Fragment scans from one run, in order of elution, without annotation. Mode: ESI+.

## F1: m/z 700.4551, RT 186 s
(184.0732 459)
(431.3855 246)
(517.3831 102)
(589.3297 24)
(607.4184 79)
(618.1826 25)
(624.4470 233)
(632.1719 75)
(632.3312 31)
(632.3708 133)
(632.3966 28)
(640.1291 63)
(641.3752 86)
(658.1686 98)
(659.2911 146)
(690.3892 26)
(690.4680 999)
(700.4581 850)

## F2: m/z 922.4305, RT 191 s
(367.2823 284)
(521.1389 34)
(594.1712 52)
(612.1780 19)
(626.1606 18)
(638.1622 44)
(656.1703 814)
(711.5718 22)
(922.4327 999)

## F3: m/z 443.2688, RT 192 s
(149.0223 63)
(167.0247 43)
(279.1598 31)
(301.1420 35)
(309.2145 29)
(323.2297 135)
(327.2212 155)
(327.2908 23)
(341.2395 489)
(345.2343 155)
(350.3173 39)
(359.2471 348)
(369.2872 239)
(383.2456 160)
(383.2828 77)
(391.2913 90)
(401.2622 75)
(401.2968 124)
(413.2005 25)
(413.2674 999)
(443.2693 309)

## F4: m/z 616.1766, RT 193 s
(203.1423 35)
(219.1746 614)
(498.1542 12)
(552.4005 45)
(557.1631 109)
(580.3755 33)
(597.3994 220)
(597.4449 21)
(616.1777 999)

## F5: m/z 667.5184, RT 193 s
(219.1750 43)
(323.2257 22)
(327.2229 32)
(341.2351 47)
(345.2313 28)
(359.2514 34)
(498.1481 32)
(557.1653 226)
(597.4015 87)
(607.5019 82)
(616.1777 999)
(616.3560 40)
(667.5234 287)

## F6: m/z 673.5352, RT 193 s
(327.2186 105)
(327.2373 27)
(328.2465 26)
(329.2433 999)
(341.2376 128)
(345.2313 135)
(359.2473 82)
(367.2825 120)
(387.2799 24)
(389.2642 60)
(490.3655 22)
(498.1403 31)
(557.1633 161)
(597.4072 71)
(607.5000 86)
(614.1777 41)
(616.1771 704)
(616.3513 58)
(631.5024 48)
(667.4562 25)
(667.5220 424)
(673.5319 465)

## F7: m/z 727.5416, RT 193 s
(327.2201 60)
(329.2431 45)
(341.2377 29)
(345.2315 46)
(359.2482 24)
(383.2480 51)
(401.2580 35)
(443.2685 160)
(607.4982 57)
(616.1747 27)
(667.5189 737)
(673.5388 36)
(719.3430 31)
(719.4658 21)
(719.5627 999)
(727.5400 71)

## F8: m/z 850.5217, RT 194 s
(184.0733 110)
(645.4711 23)
(667.4548 79)
(667.5184 45)
(719.5594 40)
(769.4590 35)
(791.4480 123)
(810.5269 26)
(828.5400 999)
(850.5211 637)

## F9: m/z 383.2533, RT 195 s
(323.2253 40)
(341.2365 200)
(359.2472 146)
(368.2856 999)
(383.2568 208)

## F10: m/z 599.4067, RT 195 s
(163.1111 21)
(184.0730 103)
(203.1433 26)
(204.1460 34)
(219.1744 860)
(220.1770 999)
(221.1797 407)
(487.2851 53)
(526.3177 32)
(546.3544 142)
(560.4036 22)
(578.4168 302)
(582.3790 96)
(599.4072 877)

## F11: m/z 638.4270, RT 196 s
(59.0625 373)
(184.0732 36)
(203.1442 37)
(205.1517 36)
(219.1742 763)
(220.1778 824)
(221.1800 301)
(441.3167 34)
(499.2295 46)
(526.3146 35)
(578.4184 62)
(581.2170 50)
(581.3906 50)
(582.2397 77)
(582.3864 175)
(593.3545 83)
(599.3475 39)
(599.4071 863)
(599.4459 145)
(599.4699 216)
(621.3043 82)
(638.4270 999)

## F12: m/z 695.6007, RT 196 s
(350.3055 56)
(351.3079 999)
(580.5363 37)
(599.4146 66)
(638.3095 29)
(638.4281 135)
(695.6017 246)

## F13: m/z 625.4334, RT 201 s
(369.3364 66)
(515.3105 854)
(574.3842 999)
(625.4327 141)

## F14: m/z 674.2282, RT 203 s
(184.0736 334)
(369.3368 35)
(534.3918 166)
(552.4023 999)
(557.1591 20)
(614.1840 344)
(616.1776 311)
(674.2280 64)

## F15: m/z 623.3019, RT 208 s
(59.0630 34)
(59.0714 20)
(177.0917 106)
(184.0753 25)
(415.2339 67)
(541.3273 568)
(600.3990 999)
(600.4529 394)
(623.3049 262)

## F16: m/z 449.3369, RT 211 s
(59.0622 999)
(413.2658 228)
(413.2878 61)
(425.3239 435)
(449.3362 694)

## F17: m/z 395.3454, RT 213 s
(121.0289 22)
(149.0234 999)
(167.0339 61)
(279.1587 62)
(378.3162 27)
(391.2839 189)
(395.3412 321)

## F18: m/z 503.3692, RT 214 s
(119.0848 19)
(251.0493 20)
(307.1110 59)
(327.2242 12)
(336.2064 31)
(341.2370 11)
(359.2576 39)
(363.1743 105)
(378.3127 13)
(383.2978 17)
(395.3497 44)
(395.3670 18)
(419.2310 54)
(419.2434 12)
(423.2286 31)
(444.2764 14)
(475.2941 70)
(485.3528 78)
(492.3267 101)
(492.3908 22)
(492.4143 44)
(503.3699 999)

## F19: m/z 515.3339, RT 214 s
(126.0209 17)
(341.2413 27)
(355.2708 66)
(363.1740 24)
(383.2936 26)
(443.3086 16)
(453.3362 112)
(462.2792 16)
(471.3427 293)
(480.2777 87)
(480.3001 29)
(485.3586 22)
(498.2939 132)
(503.2982 45)
(503.3187 28)
(503.3701 786)
(515.3325 999)

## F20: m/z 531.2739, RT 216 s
(65.0495 27)
(117.0677 45)
(119.0857 999)
(133.0637 340)
(149.0233 65)
(243.1007 45)
(263.1288 100)
(279.1614 62)
(307.1208 58)
(373.2403 64)
(391.2802 351)
(397.2025 148)
(411.1815 134)
(436.3328 66)
(436.3435 202)
(460.3768 71)
(478.3430 27)
(478.3840 481)
(478.4154 135)
(531.2742 941)

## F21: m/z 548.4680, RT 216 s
(119.0853 488)
(133.0654 151)
(235.1559 54)
(243.0982 39)
(251.1998 174)
(263.1264 43)
(279.2310 278)
(307.1183 34)
(391.2884 112)
(397.1990 130)
(411.2021 47)
(429.2368 32)
(436.3394 163)
(478.3276 34)
(478.3892 149)
(478.4140 38)
(531.2727 999)
(531.3040 35)
(531.3394 40)
(531.4010 45)
(531.4365 151)
(548.4636 198)

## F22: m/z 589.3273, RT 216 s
(59.0642 159)
(119.0836 51)
(133.0648 38)
(235.1532 21)
(251.2039 67)
(263.1265 37)
(279.2384 95)
(307.1233 40)
(397.2001 68)
(531.2750 999)
(531.3052 107)
(531.4381 136)
(548.3694 21)
(548.4674 83)
(576.2913 43)
(576.3317 319)
(576.3726 117)
(576.4780 147)
(589.3215 187)

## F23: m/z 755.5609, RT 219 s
(126.0216 73)
(184.0771 21)
(219.1738 48)
(337.2553 72)
(355.2620 89)
(365.1345 31)
(383.3321 366)
(415.3058 30)
(450.2704 24)
(462.2672 303)
(464.2787 26)
(480.2786 999)
(498.2896 532)
(650.1370 31)
(678.1552 24)
(720.5128 28)
(738.5353 347)
(755.5560 396)

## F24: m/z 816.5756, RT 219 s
(184.0734 292)
(690.4706 22)
(772.5499 166)
(790.5610 999)
(798.5643 138)
(816.5748 639)

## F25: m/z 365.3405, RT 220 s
(67.0560 999)
(67.0639 125)
(109.1013 451)
(109.1097 398)
(222.1250 568)
(330.2437 554)
(347.2216 142)

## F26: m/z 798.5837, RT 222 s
(149.0226 254)
(167.0336 78)
(184.0725 119)
(261.1507 24)
(279.1575 72)
(391.2839 999)
(413.2653 34)
(490.4064 31)
(586.4234 22)
(604.4325 437)
(780.5530 89)

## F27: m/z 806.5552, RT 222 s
(149.0229 69)
(167.0326 27)
(184.0733 252)
(279.1583 38)
(391.2835 377)
(413.2675 17)
(415.2733 24)
(550.3575 10)
(604.4352 67)
(616.1865 12)
(650.4293 24)
(706.4774 15)
(764.5581 14)
(770.5229 23)
(770.5465 8)
(771.5087 8)
(772.5518 11)
(780.5377 37)
(788.5469 28)
(798.5605 373)
(806.5585 999)

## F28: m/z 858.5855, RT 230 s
(184.0733 145)
(627.4635 74)
(751.4512 77)
(788.5439 141)
(810.5298 483)
(822.5627 28)
(840.5732 93)
(855.8091 12)
(858.5872 999)

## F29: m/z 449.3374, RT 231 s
(59.0621 999)
(60.0856 21)
(149.0226 429)
(167.0309 35)
(177.0900 36)
(279.1591 34)
(279.1768 68)
(391.2863 378)
(429.2418 308)
(429.2621 42)
(429.3228 42)
(449.3414 408)

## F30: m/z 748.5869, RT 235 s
(184.0732 44)
(358.3068 121)
(413.2668 999)
(421.3653 23)
(512.4026 72)
(730.5382 25)

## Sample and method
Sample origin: Mus musculus
Sample: treatment: maternal Western high-fat diet, no BPA; material: plasma; time: 10 months
Study: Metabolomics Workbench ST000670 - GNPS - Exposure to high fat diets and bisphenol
